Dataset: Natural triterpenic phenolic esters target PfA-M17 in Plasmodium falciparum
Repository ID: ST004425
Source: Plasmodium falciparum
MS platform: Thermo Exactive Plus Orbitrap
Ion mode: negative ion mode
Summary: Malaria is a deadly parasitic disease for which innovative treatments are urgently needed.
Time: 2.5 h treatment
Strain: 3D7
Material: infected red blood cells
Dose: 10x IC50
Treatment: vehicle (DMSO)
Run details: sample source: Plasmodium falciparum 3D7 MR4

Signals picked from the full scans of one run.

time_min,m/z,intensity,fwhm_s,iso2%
9.98,663.105,9.9e6,13,2
10.00,214.181,8.9e6,4,-
10.04,214.181,1.4e7,2,-
10.05,323.029,2.0e7,5,2
10.08,317.058,2.2e7,5,4
10.08,141.017,7.5e6,9,-
10.14,214.182,1.2e7,4,-
10.14,217.003,1.3e7,6,1
10.17,141.017,1.0e7,29,-
10.25,261.038,4.4e7,5,2
10.30,347.040,1.7e7,6,1
10.31,362.051,6.4e6,6,2
10.33,483.185,9.4e6,5,3
10.41,214.182,1.5e7,16,-
10.53,214.182,1.8e7,10,-
10.79,141.017,6.7e6,4,-
10.89,117.019,7.1e7,4,1
10.91,117.019,7.6e7,5,1
11.02,214.181,2.2e7,27,-
11.17,214.181,2.5e7,9,-
11.21,214.181,2.7e7,2,-
11.21,177.077,6.9e6,31,-
11.27,214.181,3.0e7,4,-
11.31,214.181,3.0e7,3,-
11.34,141.017,5.2e6,3,-
11.38,214.181,3.2e7,3,-
11.41,346.056,1.3e7,6,1
11.43,214.181,3.4e7,5,-
11.46,169.048,6.1e6,8,-
11.59,233.103,1.4e7,15,-
11.65,261.073,4.9e6,7,2
11.70,214.181,1.6e7,12,-
11.72,169.048,1.3e7,26,-
11.79,247.057,6.6e6,6,1
11.85,233.103,2.0e7,16,1
11.85,173.082,9.5e6,21,-
11.85,132.030,7.6e6,2,-
11.89,175.036,9.3e7,6,1
11.89,132.030,2.6e7,6,1
11.91,351.080,8.6e6,6,2
11.98,233.103,1.9e7,13,1
11.99,261.134,1.3e7,30,1
12.01,218.140,6.1e6,7,-
12.09,214.181,1.5e7,13,-
12.09,169.048,1.4e7,9,-
12.09,173.082,1.3e7,16,-
12.09,133.014,7.0e6,6,-
12.09,177.077,6.9e6,16,1
12.09,218.140,6.8e6,6,-
12.10,197.080,5.6e6,12,2
12.10,246.171,5.5e6,17,-
12.12,133.014,3.2e7,2,-
12.13,247.057,8.3e6,6,1
12.13,115.004,5.2e6,2,-
12.15,133.014,1.7e8,3,2
12.15,115.004,1.1e7,2,-
12.17,133.014,3.1e8,3,1
12.18,115.004,1.8e7,3,1
12.20,134.017,1.4e7,7,1
12.21,115.004,1.9e7,5,-
12.23,133.014,2.8e8,3,-
12.23,528.268,9.5e6,10,4
12.25,214.181,9.0e6,3,-
12.25,169.048,7.7e6,2,-
12.25,218.140,5.0e6,5,-
12.26,147.030,1.2e7,3,-
12.29,147.030,1.8e7,5,1
12.29,214.181,1.3e7,2,-
12.33,191.093,1.6e7,3,-
12.33,233.103,6.3e6,5,-
12.33,197.079,5.7e6,5,-
12.34,169.048,1.5e7,17,1
12.34,246.171,5.8e6,21,1
12.34,218.140,7.2e6,32,-
12.37,191.093,2.5e7,3,-
12.42,141.017,5.2e6,5,-
12.43,214.181,1.6e7,16,-
12.45,138.056,1.1e7,5,-
12.54,191.093,4.9e7,10,1
12.57,141.017,5.5e6,9,-
12.60,169.048,8.9e6,3,-
12.61,214.181,1.4e7,2,-
12.65,214.181,1.3e7,3,-
12.68,261.073,5.4e7,5,1
12.69,275.089,1.1e7,5,1
12.70,214.181,1.2e7,6,-
12.71,188.056,5.4e6,5,-
12.72,231.062,8.6e6,5,1
12.72,245.078,6.5e6,5,1
12.79,233.103,5.6e6,21,-
12.85,145.014,1.2e7,2,-
12.89,145.014,2.8e7,5,1
12.90,173.082,5.9e6,39,-
12.91,191.093,7.5e6,8,-
12.95,173.082,6.3e6,5,-
12.96,214.181,9.7e6,6,-
13.05,611.144,9.0e7,6,7
13.05,305.069,4.1e7,7,-
13.06,214.181,5.2e6,2,-
13.10,214.181,8.4e6,3,-
13.15,191.092,8.6e6,3,-
13.17,214.181,1.3e7,4,-
13.18,169.048,5.0e6,10,1
13.19,288.218,5.0e6,12,-
13.21,259.130,7.3e6,5,-
13.22,338.067,1.1e7,5,5
13.26,191.092,4.3e7,3,-
13.26,191.020,1.9e7,2,-
13.26,214.181,1.3e7,11,-
13.26,354.061,1.2e7,6,5
13.32,191.020,5.6e7,6,1
13.33,191.092,7.7e7,6,1
13.36,402.011,5.3e6,5,2
13.38,246.062,7.1e6,5,1
13.40,228.197,2.0e7,15,-
13.49,174.957,6.5e6,8,-
13.52,275.018,1.2e7,9,2
13.54,174.957,8.7e6,3,-
13.60,338.989,3.6e7,3,2
13.61,191.020,1.8e7,5,-
13.61,232.046,8.4e6,2,2
13.62,370.979,2.2e7,4,3
13.62,514.953,8.9e6,3,4
13.62,174.957,3.7e8,2,1
13.62,184.986,7.1e7,6,1
13.62,156.946,2.5e7,2,-
13.64,565.048,4.0e7,6,4
13.64,360.950,3.0e7,5,2
13.64,191.020,1.8e7,3,-
13.68,174.956,6.2e8,3,1
13.68,350.921,2.6e8,10,2
13.68,526.885,1.1e8,10,4
13.68,156.946,4.4e7,7,1
13.68,702.849,2.9e7,9,-
13.68,878.813,7.4e6,6,4
13.68,790.831,5.4e6,7,-
13.69,298.070,2.2e7,5,1
13.69,474.034,1.5e7,5,2
13.69,606.075,1.4e7,6,4
13.71,168.991,5.3e6,5,-
13.73,246.062,5.3e7,6,1
13.73,173.009,5.0e7,6,1
13.82,156.946,1.9e7,5,-
13.85,334.958,6.4e6,3,2
13.85,342.939,5.9e6,5,3
13.86,166.975,2.0e7,5,1
13.86,402.995,1.3e7,5,2
13.88,264.942,1.7e7,4,5
13.92,272.924,3.7e7,6,5
13.92,448.888,1.2e7,6,4
13.93,194.927,2.9e7,4,9
13.96,173.082,4.3e7,7,-
14.00,155.071,2.6e7,4,-
14.00,214.181,7.8e6,4,-
14.01,175.097,8.0e6,2,-
14.01,171.067,7.2e6,6,-
14.02,422.088,5.0e6,6,4
14.03,111.082,5.0e6,18,-
14.04,155.071,3.6e7,4,1
14.06,175.097,1.3e7,5,1
14.07,155.071,3.0e7,3,-
14.10,214.181,1.5e7,9,-
14.11,145.087,1.3e7,3,-
14.14,276.988,4.7e7,5,2
14.14,426.022,4.4e7,6,2
14.14,601.987,1.2e7,6,4
14.16,145.087,2.1e7,6,1
14.19,143.035,6.7e6,2,-
14.21,143.035,9.1e6,2,1
14.23,143.035,1.2e7,4,1
14.26,305.045,4.1e7,6,4
14.39,155.071,9.7e6,13,-
14.39,214.181,5.6e6,10,-
14.42,320.062,9.8e6,5,2
14.49,305.045,7.0e7,6,5
14.51,214.181,5.2e6,12,-
14.60,232.155,1.0e7,8,-
14.65,157.087,1.6e7,2,-
14.65,232.155,1.2e7,8,-
14.66,159.103,6.2e6,3,-
14.68,157.087,3.8e7,2,1
14.71,157.087,4.6e7,4,1
14.72,121.030,9.1e6,5,-
14.73,160.106,1.0e7,3,-
14.75,121.030,1.1e7,5,-
14.76,160.106,1.4e7,6,1
14.76,319.213,6.2e6,6,-
14.77,159.102,1.5e8,3,1
14.78,165.019,1.0e7,3,1
14.84,155.072,1.8e7,2,-
14.85,145.087,3.5e7,6,1
14.88,155.072,2.8e7,2,1
14.93,145.087,1.1e7,4,-
14.93,144.067,6.9e6,6,-
14.94,174.956,3.9e7,5,-
14.96,173.082,7.9e7,3,1
14.96,111.082,1.6e7,4,-
14.96,288.182,9.8e6,5,-
14.98,111.082,1.4e7,5,-
14.99,145.087,1.1e7,5,-
